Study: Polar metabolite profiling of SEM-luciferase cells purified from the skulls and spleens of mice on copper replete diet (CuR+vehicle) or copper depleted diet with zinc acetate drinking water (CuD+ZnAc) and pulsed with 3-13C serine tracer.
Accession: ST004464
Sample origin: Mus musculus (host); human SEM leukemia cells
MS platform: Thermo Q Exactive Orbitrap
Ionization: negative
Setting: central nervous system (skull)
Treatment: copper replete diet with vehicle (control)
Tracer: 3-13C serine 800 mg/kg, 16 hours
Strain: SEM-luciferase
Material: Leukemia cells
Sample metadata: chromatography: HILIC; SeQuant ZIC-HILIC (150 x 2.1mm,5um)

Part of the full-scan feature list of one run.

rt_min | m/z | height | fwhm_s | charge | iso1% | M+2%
9.30 | 381.046 | 1.8e6 | 19 | - | - | -
9.30 | 113.025 | 1.5e6 | 59 | - | - | -
9.30 | 147.024 | 9.2e5 | 5 | - | - | -
9.30 | 191.011 | 9.0e5 | 6 | - | - | -
9.30 | 147.036 | 8.4e5 | 3 | - | - | -
9.30 | 547.094 | 6.6e5 | 17 | - | - | -
9.30 | 647.068 | 5.3e5 | 7 | - | - | -
9.30 | 505.069 | 4.5e5 | 15 | - | - | -
9.30 | 302.006 | 3.1e5 | 10 | - | - | -
9.30 | 170.010 | 3.0e5 | 16 | - | - | -
9.31 | 533.068 | 2.5e6 | 13 | 1 | 19 | -
9.31 | 111.020 | 1.1e6 | 14 | - | - | -
9.31 | 129.015 | 1.0e6 | 30 | - | - | -
9.31 | 217.017 | 8.7e5 | 19 | - | - | -
9.31 | 538.085 | 6.8e5 | 13 | - | - | -
9.31 | 294.051 | 6.6e5 | 13 | - | - | -
9.31 | 201.018 | 5.6e5 | 10 | - | - | -
9.31 | 158.926 | 5.5e5 | 16 | - | - | -
9.31 | 697.143 | 5.2e5 | 14 | - | - | -
9.31 | 291.972 | 4.2e5 | 11 | - | - | -
9.31 | 143.108 | 4.1e5 | 14 | - | - | -
9.31 | 219.035 | 3.9e5 | 13 | - | - | -
9.31 | 658.045 | 3.9e5 | 9 | - | - | -
9.31 | 637.062 | 3.5e5 | 7 | - | - | -
9.31 | 335.044 | 3.3e5 | 19 | - | - | -
9.31 | 123.009 | 2.9e5 | 19 | - | - | -
9.31 | 461.026 | 2.3e5 | 10 | - | - | -
9.33 | 365.055 | 1.5e6 | 14 | - | - | -
9.33 | 129.015 | 7.6e5 | 6 | - | - | -
9.33 | 346.048 | 5.3e5 | 10 | - | - | -
9.33 | 740.078 | 4.2e5 | 10 | - | - | -
9.33 | 610.094 | 3.6e5 | 18 | - | - | -
9.33 | 539.032 | 3.5e5 | 10 | - | - | -
9.35 | 89.025 | 3.6e6 | 54 | - | - | -
9.35 | 210.029 | 1.3e6 | 13 | - | - | -
9.35 | 147.024 | 1.0e6 | 13 | - | - | -
9.35 | 586.994 | 7.4e5 | 25 | - | - | -
9.35 | 232.946 | 4.5e5 | 16 | - | - | -
9.35 | 214.986 | 4.4e5 | 54 | - | - | -
9.35 | 392.098 | 3.5e5 | 13 | - | - | -
9.35 | 537.039 | 3.3e5 | 9 | - | - | -
9.37 | 193.024 | 2.3e6 | 24 | - | - | -
9.37 | 147.036 | 1.3e6 | 16 | - | - | -
9.37 | 566.115 | 8.7e5 | 13 | - | - | -
9.37 | 164.057 | 7.9e5 | 23 | - | - | -
9.37 | 167.989 | 5.4e5 | 24 | - | - | -
9.37 | 364.058 | 5.1e5 | 16 | - | - | -
9.37 | 282.039 | 5.1e5 | 9 | - | - | -
9.37 | 502.982 | 4.3e5 | 5 | - | - | -
9.37 | 197.973 | 4.0e5 | 33 | - | - | -
9.39 | 425.005 | 3.2e6 | 13 | - | - | -
9.39 | 273.039 | 2.2e6 | 15 | - | - | -
9.39 | 258.039 | 2.2e6 | 15 | - | - | -
9.39 | 190.036 | 1.5e6 | 42 | - | - | -
9.39 | 168.991 | 1.2e6 | 13 | - | - | -
9.39 | 374.088 | 1.1e6 | 28 | - | - | -
9.39 | 166.044 | 1.1e6 | 25 | - | - | -
9.39 | 494.049 | 9.4e5 | 13 | - | - | -
9.39 | 207.052 | 7.7e5 | 42 | - | - | -
9.39 | 213.002 | 6.7e5 | 22 | - | - | -
9.39 | 126.020 | 4.5e5 | 136 | - | - | -
9.39 | 100.986 | 4.4e5 | 31 | - | - | -
9.39 | 190.950 | 3.2e5 | 23 | - | - | -
9.39 | 128.980 | 3.1e5 | 13 | - | - | -
9.39 | 503.197 | 2.9e5 | 7 | - | - | -
9.39 | 483.078 | 2.8e5 | 7 | - | - | -
9.39 | 487.021 | 2.3e5 | 7 | - | - | -
9.41 | 443.015 | 1.4e6 | 14 | - | - | -
9.41 | 193.036 | 8.9e5 | 45 | - | - | -
9.41 | 820.089 | 8.4e5 | 10 | - | - | -
9.41 | 789.146 | 8.4e5 | 10 | - | - | -
9.41 | 361.040 | 8.2e5 | 13 | - | - | -
9.41 | 211.035 | 7.3e5 | 17 | - | - | -
9.41 | 146.982 | 4.2e5 | 17 | - | - | -
9.41 | 91.717 | 4.0e5 | 30 | - | - | -
9.41 | 345.024 | 3.7e5 | 8 | - | - | -
9.41 | 362.043 | 3.4e5 | 13 | - | - | -
9.41 | 439.015 | 2.5e5 | 6 | - | - | -
9.43 | 426.057 | 3.9e6 | 16 | - | - | -
9.43 | 361.019 | 2.6e6 | 10 | 1 | 18 | -
9.43 | 119.035 | 1.9e6 | 29 | - | - | -
9.43 | 628.060 | 1.7e6 | 11 | 1 | 27 | -
9.43 | 423.041 | 1.5e6 | 11 | 1 | 44 | -
9.43 | 253.051 | 1.4e6 | 13 | - | - | -
9.43 | 405.030 | 1.1e6 | 14 | - | - | -
9.43 | 343.030 | 1.0e6 | 10 | - | - | -
9.43 | 584.126 | 9.5e5 | 8 | - | - | -
9.43 | 379.030 | 8.1e5 | 8 | - | - | -
9.43 | 298.071 | 7.4e5 | 13 | - | - | -
9.43 | 173.027 | 3.3e5 | 10 | - | - | -
9.43 | 215.978 | 3.0e5 | 5 | - | - | -
9.45 | 152.981 | 2.0e6 | 18 | - | - | -
9.45 | 322.046 | 7.9e5 | 16 | - | - | -
9.45 | 441.052 | 7.6e5 | 10 | - | - | -
9.45 | 465.067 | 5.3e5 | 10 | - | - | -
9.45 | 599.022 | 5.2e5 | 11 | - | - | -
9.45 | 254.035 | 3.6e5 | 19 | - | - | -
9.47 | 73.030 | 1.7e6 | 24 | - | - | -
9.47 | 130.999 | 1.6e6 | 24 | - | - | -
9.47 | 208.047 | 5.2e5 | 22 | - | - | -
9.47 | 130.088 | 4.2e5 | 22 | - | - | -
9.47 | 233.031 | 4.1e5 | 53 | - | - | -
9.47 | 346.025 | 2.8e5 | 10 | - | - | -
9.47 | 263.042 | 2.5e5 | 16 | - | - | -
9.49 | 83.014 | 4.1e6 | 30 | 1 | 5 | -
9.49 | 769.082 | 8.6e5 | 8 | - | - | -
9.49 | 86.001 | 7.9e5 | 24 | - | - | -
9.49 | 171.042 | 7.8e5 | 28 | - | - | -
9.49 | 515.106 | 7.5e5 | 8 | - | - | -
9.49 | 290.089 | 5.1e5 | 14 | - | - | -
9.49 | 435.056 | 5.0e5 | 8 | - | - | -
9.49 | 164.072 | 4.2e5 | 17 | - | - | -
9.49 | 189.052 | 3.5e5 | 13 | - | - | -
9.51 | 202.073 | 1.5e6 | 30 | - | - | -
9.51 | 274.011 | 1.0e6 | 10 | - | - | -
9.51 | 464.050 | 7.5e5 | 9 | - | - | -
9.51 | 567.044 | 6.8e5 | 15 | - | - | -
9.51 | 310.032 | 4.6e5 | 8 | - | - | -
9.51 | 100.988 | 3.8e5 | 34 | - | - | -
9.51 | 172.958 | 3.3e5 | 19 | - | - | -
9.51 | 260.993 | 2.1e5 | 7 | - | - | -
9.52 | 539.068 | 3.8e6 | 13 | 1 | 32 | -
9.52 | 332.040 | 2.7e6 | 13 | 1 | 14 | -
9.52 | 481.041 | 2.3e6 | 16 | 2 | 60 | -
9.52 | 201.005 | 1.9e6 | 24 | - | - | -
9.52 | 131.024 | 1.5e6 | 21 | - | - | -
9.52 | 557.081 | 1.4e6 | 11 | 1 | 29 | -
9.52 | 354.022 | 1.2e6 | 10 | - | - | -
9.52 | 183.007 | 7.8e5 | 33 | - | - | -
9.52 | 135.045 | 5.8e5 | 103 | - | - | -
9.52 | 372.033 | 5.5e5 | 7 | - | - | -
9.52 | 129.026 | 3.8e5 | 10 | - | - | -
9.52 | 284.269 | 3.6e5 | 34 | - | - | -
9.52 | 774.075 | 3.1e5 | 14 | - | - | -
9.52 | 247.047 | 2.9e5 | 11 | - | - | -
9.54 | 243.028 | 2.7e6 | 11 | - | - | -
9.54 | 350.051 | 2.3e6 | 13 | - | - | -
9.54 | 323.079 | 2.2e6 | 16 | - | - | -
9.54 | 270.039 | 1.9e6 | 14 | - | - | -
9.54 | 292.021 | 1.1e6 | 11 | - | - | -
9.54 | 523.074 | 9.7e5 | 19 | - | - | -
9.54 | 888.118 | 8.3e5 | 10 | - | - | -
9.54 | 708.066 | 7.9e5 | 9 | - | - | -
9.54 | 482.130 | 7.5e5 | 10 | - | - | -
9.54 | 479.087 | 4.3e5 | 14 | - | - | -
9.54 | 87.011 | 4.0e5 | 15 | - | - | -
9.54 | 369.023 | 3.9e5 | 11 | - | - | -
9.56 | 381.544 | 1.7e6 | 18 | 2 | 38 | -
9.56 | 114.056 | 1.5e6 | 199 | - | - | -
9.56 | 229.084 | 7.6e5 | 15 | - | - | -
9.56 | 849.086 | 5.7e5 | 9 | - | - | -
9.56 | 489.995 | 5.5e5 | 21 | - | - | -
9.58 | 140.017 | 2.9e6 | 15 | - | - | -
9.58 | 755.106 | 2.0e6 | 10 | - | - | -
9.58 | 217.990 | 1.6e6 | 15 | - | - | -
9.58 | 896.122 | 1.2e6 | 9 | - | - | -
9.58 | 261.029 | 9.8e5 | 17 | - | - | -
9.58 | 464.099 | 9.4e5 | 14 | - | - | -
9.58 | 614.082 | 9.0e5 | 10 | - | - | -
9.58 | 140.021 | 7.4e5 | 16 | - | - | -
9.58 | 880.127 | 5.1e5 | 8 | - | - | -
9.58 | 254.699 | 4.7e5 | 15 | - | - | -
9.58 | 139.004 | 4.6e5 | 60 | - | - | -
9.58 | 473.060 | 4.2e5 | 7 | - | - | -
9.58 | 173.046 | 4.0e5 | 47 | - | - | -
9.60 | 444.034 | 3.3e6 | 10 | 1 | 11 | -
9.60 | 911.123 | 1.8e6 | 9 | 1 | 70 | 19
9.60 | 316.045 | 1.4e6 | 14 | - | - | -
9.60 | 314.029 | 1.3e6 | 15 | - | - | -
9.60 | 102.028 | 1.2e6 | 48 | - | - | -
9.60 | 377.537 | 1.0e6 | 15 | - | - | -
9.60 | 288.050 | 9.8e5 | 14 | - | - | -
9.60 | 411.060 | 9.1e5 | 9 | - | - | -
9.60 | 605.118 | 8.1e5 | 10 | - | - | -
9.60 | 116.036 | 5.0e5 | 62 | - | - | -
9.60 | 185.987 | 4.7e5 | 46 | - | - | -
9.60 | 867.096 | 4.7e5 | 6 | - | - | -
9.60 | 739.106 | 4.7e5 | 11 | - | - | -
9.60 | 651.064 | 4.3e5 | 8 | - | - | -
9.60 | 340.999 | 4.0e5 | 7 | - | - | -
9.60 | 710.008 | 2.8e5 | 7 | - | - | -
9.60 | 365.010 | 2.6e5 | 8 | - | - | -
9.62 | 770.104 | 2.5e6 | 9 | 1 | 47 | 14
9.62 | 275.126 | 2.1e6 | 14 | - | - | -
9.62 | 986.134 | 1.8e6 | 8 | 1 | 26 | -
9.62 | 454.573 | 1.3e6 | 18 | - | - | -
9.62 | 629.082 | 1.2e6 | 8 | - | - | -
9.62 | 100.041 | 1.1e6 | 44 | - | - | -
9.62 | 175.989 | 1.0e6 | 14 | - | - | -
9.62 | 154.015 | 1.0e6 | 83 | - | - | -
9.62 | 585.054 | 9.3e5 | 10 | - | - | -
9.62 | 695.092 | 8.3e5 | 9 | - | - | -
9.62 | 307.990 | 4.7e5 | 5 | - | - | -
9.62 | 172.026 | 4.5e5 | 42 | - | - | -
9.62 | 382.552 | 4.1e5 | 16 | - | - | -
9.62 | 457.065 | 3.5e5 | 9 | - | - | -
9.62 | 240.052 | 3.5e5 | 46 | - | - | -
9.62 | 91.717 | 3.2e5 | 39 | - | - | -
9.62 | 143.108 | 3.0e5 | 37 | - | - | -
9.62 | 78.235 | 2.8e5 | 5 | - | - | -
